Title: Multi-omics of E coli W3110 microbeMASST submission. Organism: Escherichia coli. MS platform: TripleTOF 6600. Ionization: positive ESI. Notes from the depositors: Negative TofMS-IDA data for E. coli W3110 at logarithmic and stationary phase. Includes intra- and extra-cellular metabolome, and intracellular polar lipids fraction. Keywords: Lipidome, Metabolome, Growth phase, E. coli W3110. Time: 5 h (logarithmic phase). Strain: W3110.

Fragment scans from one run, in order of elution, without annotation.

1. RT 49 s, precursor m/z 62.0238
50.989 26
53.019 20
55.516 15
60.511 100

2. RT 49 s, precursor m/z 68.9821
50.989 100
51.993 25
53.001 59
56.014 17
56.963 18
59.997 36
61.011 77
61.511 41

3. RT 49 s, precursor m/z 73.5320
50.988 10
50.991 9
51.060 7
53.021 67
56.964 45
60.511 100
62.025 23
67.021 60
67.522 6

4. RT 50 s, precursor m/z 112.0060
68.017 17
70.942 3
70.979 100
81.018 9
84.082 7
112.006 21

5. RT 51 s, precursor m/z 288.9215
90.976 50
106.950 12
201.083 4
220.933 100
288.919 32

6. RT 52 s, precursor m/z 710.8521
106.950 4
158.963 9
174.937 7
226.952 66
242.925 100
310.910 9
362.927 43
378.900 38
430.915 64
446.889 48
498.905 23
514.878 17
566.894 40
582.865 24
634.877 42
650.856 22
702.863 53
710.848 18

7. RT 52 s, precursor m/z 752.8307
226.952 24
242.925 100
258.898 32
362.926 22
378.900 60
394.878 15
396.878 12
430.913 40
446.885 64
462.864 29
464.863 13
480.832 18
514.875 34
566.888 28
582.862 47
616.812 19
634.876 22
650.846 38
702.864 27
718.838 55
734.811 18
752.828 64

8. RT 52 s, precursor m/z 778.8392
106.950 3
158.961 4
174.937 6
226.950 34
242.926 63
310.912 5
362.925 29
378.901 32
430.915 42
446.889 22
464.858 3
498.901 17
513.290 3
514.872 14
566.883 13
582.862 15
634.874 22
650.850 18
702.860 46
718.838 26
770.850 38
778.836 100

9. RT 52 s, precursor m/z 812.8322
158.964 5
226.953 30
242.925 31
258.894 4
294.938 3
362.923 11
378.898 17
394.896 4
430.914 31
446.887 27
498.911 7
514.878 16
566.893 19
582.865 12
634.873 16
650.850 11
702.864 25
718.842 13
770.853 16
778.853 5
786.824 19
812.839 100

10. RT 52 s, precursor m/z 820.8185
226.952 7
242.925 29
258.899 10
362.928 8
378.900 16
394.871 8
430.911 10
446.885 21
462.861 8
464.860 8
514.875 9
566.884 8
582.863 10
598.829 8
616.805 8
650.851 9
684.797 11
718.834 14
736.807 8
770.857 10
786.828 16
820.813 100

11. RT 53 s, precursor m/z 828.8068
226.950 5
242.926 20
258.900 21
378.900 13
394.873 8
430.916 6
446.889 14
462.858 10
514.871 8
530.852 5
582.867 9
598.837 4
634.866 4
650.852 5
666.827 7
702.864 6
718.840 13
770.850 7
786.827 11
794.810 5
802.803 13
828.807 100

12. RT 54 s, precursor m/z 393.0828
122.926 1
186.915 1
196.879 1
204.889 1
288.861 1
294.863 1
304.827 1
306.834 9
306.880 1
324.846 7
328.849 2
346.829 19
374.856 2
393.082 100
